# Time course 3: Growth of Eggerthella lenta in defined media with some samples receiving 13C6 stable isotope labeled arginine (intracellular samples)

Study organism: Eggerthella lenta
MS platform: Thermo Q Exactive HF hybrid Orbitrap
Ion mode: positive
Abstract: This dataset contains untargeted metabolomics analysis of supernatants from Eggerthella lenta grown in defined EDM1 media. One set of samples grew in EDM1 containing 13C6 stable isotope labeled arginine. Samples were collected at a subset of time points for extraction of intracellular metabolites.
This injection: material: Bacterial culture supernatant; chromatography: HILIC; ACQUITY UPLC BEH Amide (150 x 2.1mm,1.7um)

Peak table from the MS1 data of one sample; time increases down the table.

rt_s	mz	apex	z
479	196.188	5.1e4	-
479	158.035	4.6e4	-
479	73.089	2.4e4	-
480	87.092	1.4e5	-
480	214.130	6.1e4	-
480	139.050	5.9e4	-
480	540.332	3.3e4	-
480	196.149	3.2e4	-
480	288.197	2.9e4	-
480	218.084	2.7e4	-
480	155.082	2.2e4	-
480	198.177	2.4e5	-
480	61.040	2.3e5	-
480	214.116	1.2e5	-
480	74.060	1.1e5	-
480	132.077	5.7e4	-
481	133.080	2.4e4	-
482	105.045	1.3e5	-
482	304.894	3.2e4	-
482	220.170	2.8e4	-
482	95.049	2.5e5	-
482	87.092	1.5e5	-
482	160.031	3.0e4	-
483	77.037	5.7e4	-
484	70.065	2.3e5	-
484	119.086	6.2e4	-
484	118.088	5.4e4	-
484	216.073	4.2e4	-
484	228.232	3.6e4	-
484	82.945	3.3e4	-
484	86.098	3.0e4	-
484	145.986	2.3e4	-
484	214.036	2.2e5	-
484	196.183	6.7e4	-
485	214.150	2.4e5	-
485	88.076	1.7e5	-
485	86.060	1.5e5	-
485	214.064	1.3e5	-
485	231.106	7.8e4	-
485	227.220	3.1e4	-
485	159.969	2.9e4	-
485	188.129	2.8e4	-
485	471.797	2.7e4	-
485	196.121	5.1e4	-
485	215.077	4.0e4	-
485	112.112	3.6e4	-
485	154.123	2.9e4	-
485	123.055	2.8e4	-
485	200.185	2.4e4	-
485	140.082	2.4e4	-
486	214.067	1.7e5	-
486	214.126	5.0e4	-
487	100.112	1.2e5	-
487	119.071	2.3e4	-
488	107.967	2.0e5	-
488	214.972	1.7e5	-
488	213.213	1.6e5	-
488	214.115	1.6e5	-
488	214.137	4.9e4	-
488	195.123	3.5e4	-
488	218.212	3.4e4	-
488	134.118	2.7e4	-
489	61.040	2.2e5	-
489	214.060	1.2e5	-
489	73.089	3.4e4	-
489	196.944	2.9e4	-
489	98.961	2.6e4	-
489	175.954	2.2e4	-
489	214.119	1.3e5	-
489	214.057	1.1e5	-
489	158.020	5.2e4	-
489	184.134	3.0e4	-
490	198.174	4.2e4	-
492	139.050	4.7e4	-
492	288.196	3.2e4	-
493	61.040	2.5e5	-
493	87.092	1.4e5	-
493	214.040	4.4e4	-
493	168.138	2.6e4	-
494	214.035	2.3e5	-
494	196.223	4.4e4	-
494	227.220	3.0e4	-
494	91.058	2.3e4	-
495	70.065	2.0e5	-
495	74.060	1.3e5	-
495	196.152	6.2e4	-
495	195.123	6.1e4	-
495	218.153	5.2e4	-
495	106.050	4.9e4	-
495	228.233	4.3e4	-
495	220.170	4.0e4	-
495	109.076	2.7e4	-
495	121.040	2.7e4	-
495	69.070	2.6e4	-
495	208.182	2.6e4	-
495	134.106	2.4e4	-
495	95.049	2.5e5	-
495	214.119	1.3e5	-
495	130.159	7.8e4	-
495	200.074	5.4e4	-
495	562.344	3.5e4	-
495	154.045	2.8e4	-
495	217.082	2.7e4	-
495	141.066	2.3e4	-
496	120.066	2.7e5	-
496	214.112	2.0e5	-
496	139.050	4.8e4	-
496	159.026	4.5e4	-
496	214.310	4.1e4	-
496	132.108	4.0e4	-
496	345.898	3.3e4	-
496	218.212	3.0e4	-
496	174.113	2.7e4	-
496	188.107	2.3e4	-
496	200.185	2.3e4	-
496	518.318	2.2e4	-
497	521.773	6.4e4	-
497	492.817	4.5e4	-
497	188.129	3.8e4	-
497	512.823	3.8e4	-
497	193.143	2.5e4	-
497	105.045	1.8e5	-
497	157.170	5.3e4	-
498	158.019	6.0e4	-
498	146.097	2.2e4	-
499	92.037	8.8e4	-
499	70.065	2.0e5	-
499	277.910	8.9e4	-
499	118.070	4.6e4	-
499	106.050	4.3e4	-
500	98.961	2.9e4	-
500	196.145	2.6e4	-
500	142.991	2.4e4	-
500	133.079	2.4e4	-
500	214.119	7.7e4	-
501	196.178	1.7e5	-
501	158.964	4.2e4	-
501	100.078	3.9e4	-
501	159.026	3.0e4	-
501	182.962	3.0e4	-
501	145.105	2.9e4	-
502	214.047	4.4e4	-
502	208.180	3.3e4	-
503	365.106	5.7e4	-
503	562.846	2.2e4	-
503	95.049	2.3e5	-
503	139.050	4.0e4	-
503	215.157	3.0e4	-
504	214.977	1.0e5	-
504	213.208	1.0e5	-
504	158.035	4.6e4	-
504	151.096	3.3e4	-
504	194.158	3.1e4	-
504	584.860	2.7e4	-
505	82.945	3.0e4	-
505	132.105	6.7e4	-
505	263.900	5.3e4	-
505	198.174	4.5e4	-
505	227.220	3.9e4	-
505	213.870	3.9e4	-
506	89.060	6.3e4	-
506	139.050	4.7e4	-
506	228.232	4.2e4	-
506	213.968	3.6e4	-
506	239.149	3.6e4	-
506	218.084	3.5e4	-
506	213.977	3.4e4	-
506	225.205	3.3e4	-
506	208.170	2.9e4	-
506	186.957	2.6e4	-
506	200.185	2.4e4	-
506	87.092	1.5e5	-
506	119.086	7.1e4	-
506	521.773	6.4e4	-
506	470.812	5.9e4	-
506	495.814	4.3e4	-
506	96.053	2.9e4	-
506	193.143	2.7e4	-
506	161.970	2.3e4	-
507	236.939	6.6e4	-
507	584.358	4.0e4	-
507	132.108	3.7e4	-
507	196.146	2.5e4	-
507	160.116	2.5e4	-
508	216.081	1.1e5	-
508	218.153	4.5e4	-
508	182.962	3.1e4	-
508	116.972	2.4e4	-
508	144.081	2.3e4	-
508	215.081	9.3e4	-
508	196.187	7.1e4	-
508	214.139	6.7e4	-
508	198.196	6.2e4	-
508	215.077	5.6e4	-
508	218.212	4.2e4	-
508	115.095	2.9e4	-
508	140.997	2.9e4	-
508	198.134	2.8e4	-
508	158.039	2.6e4	-
508	73.089	2.3e4	-
